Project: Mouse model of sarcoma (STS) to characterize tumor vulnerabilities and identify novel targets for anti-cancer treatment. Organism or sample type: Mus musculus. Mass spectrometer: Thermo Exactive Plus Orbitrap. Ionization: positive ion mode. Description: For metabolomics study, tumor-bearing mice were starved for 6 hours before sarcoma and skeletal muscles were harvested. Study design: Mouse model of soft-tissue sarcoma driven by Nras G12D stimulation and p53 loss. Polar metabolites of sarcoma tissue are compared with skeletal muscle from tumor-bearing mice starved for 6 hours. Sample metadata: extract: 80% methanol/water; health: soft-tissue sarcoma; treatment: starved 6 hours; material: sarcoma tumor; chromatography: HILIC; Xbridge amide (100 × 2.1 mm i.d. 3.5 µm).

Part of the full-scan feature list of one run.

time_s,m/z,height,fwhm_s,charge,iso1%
560,490.966,1.0e5,8,-,-
560,135.003,9.6e4,14,-,-
560,506.457,9.2e4,7,-,-
560,500.895,9.2e4,9,-,-
560,556.922,9.1e4,6,-,-
560,744.963,9.0e4,7,-,-
560,624.929,7.9e4,8,-,-
560,588.459,7.3e4,5,-,-
560,75.445,6.5e4,5,-,-
560,763.944,6.4e4,8,-,-
560,614.955,5.3e4,8,-,-
560,352.969,4.9e4,13,-,-
561,344.985,5.1e5,14,-,-
561,418.989,5.0e5,9,-,-
561,246.933,4.9e5,13,-,-
561,843.021,4.6e5,7,1,29
561,567.991,4.3e5,7,-,-
561,390.994,4.3e5,10,-,-
561,556.996,3.6e5,8,-,-
561,468.947,3.4e5,9,2,32
561,550.951,2.9e5,8,2,35
561,520.921,2.9e5,13,-,-
561,278.945,2.7e5,10,-,-
561,516.988,2.5e5,8,-,-
561,558.937,2.5e5,7,-,-
561,329.007,2.4e5,14,-,-
561,608.993,2.4e5,7,2,40
561,638.999,2.1e5,9,-,-
561,661.974,2.0e5,7,-,-
561,602.924,2.0e5,9,-,-
561,622.951,1.9e5,9,-,-
561,668.895,1.9e5,13,-,-
561,442.950,1.6e5,9,-,-
561,527.491,1.6e5,7,-,-
561,594.936,1.6e5,8,-,-
561,616.979,1.6e5,7,-,-
561,673.954,1.5e5,8,-,-
561,721.003,1.5e5,8,-,-
561,524.953,1.5e5,9,-,-
561,568.492,1.4e5,7,-,-
561,212.972,1.4e5,14,-,-
561,621.474,1.3e5,6,-,-
561,506.981,1.2e5,7,-,-
561,698.980,1.1e5,5,-,-
561,684.925,1.0e5,8,-,-
561,580.473,1.0e5,6,-,-
561,486.489,9.8e4,7,-,-
561,714.956,9.7e4,7,-,-
561,576.479,9.5e4,5,-,-
561,623.900,9.3e4,9,-,-
561,742.968,9.3e4,7,-,-
561,646.913,9.1e4,9,-,-
561,688.960,9.0e4,9,-,-
561,539.472,8.3e4,7,-,-
561,526.948,8.0e4,7,-,-
561,283.015,7.9e4,7,-,-
561,624.965,7.5e4,5,-,-
561,493.014,7.2e4,9,-,-
561,705.902,6.3e4,5,-,-
561,466.981,6.2e4,9,-,-
561,803.006,5.9e4,5,-,-
561,108.250,5.6e4,5,-,-
561,87.749,5.6e4,7,-,-
562,485.988,4.7e5,7,-,-
562,579.971,3.8e5,8,-,-
562,509.949,3.6e5,9,-,-
562,336.986,3.5e5,10,-,-
562,458.946,3.3e5,10,-,-
562,591.952,3.0e5,9,-,-
562,586.892,2.5e5,13,-,-
562,521.929,2.5e5,9,-,-
562,200.041,2.5e5,16,-,-
562,426.988,2.4e5,12,-,-
562,90.977,2.3e5,14,-,-
562,376.943,2.2e5,12,-,-
562,599.939,2.1e5,8,-,-
562,632.954,2.1e5,8,-,-
562,540.949,2.0e5,10,-,-
562,750.898,1.9e5,12,-,-
562,439.926,1.7e5,8,-,-
562,476.934,1.7e5,8,-,-
562,649.994,1.7e5,6,-,-
562,360.947,1.6e5,10,-,-
562,518.966,1.4e5,8,-,-
562,533.910,1.3e5,10,-,-
562,574.911,1.3e5,7,-,-
562,606.957,1.2e5,8,-,-
562,743.977,1.2e5,5,-,-
562,662.959,1.2e5,9,-,-
562,492.909,1.1e5,13,-,-
562,444.986,1.0e5,7,-,-
562,411.010,1.0e5,12,-,-
562,176.041,1.0e5,13,-,-
562,693.922,9.9e4,9,-,-
562,590.994,8.9e4,6,-,-
562,572.968,8.6e4,8,-,-
562,384.977,8.5e4,15,-,-
562,547.458,8.1e4,9,-,-
562,172.035,8.0e4,16,-,-
562,786.957,7.9e4,8,-,-
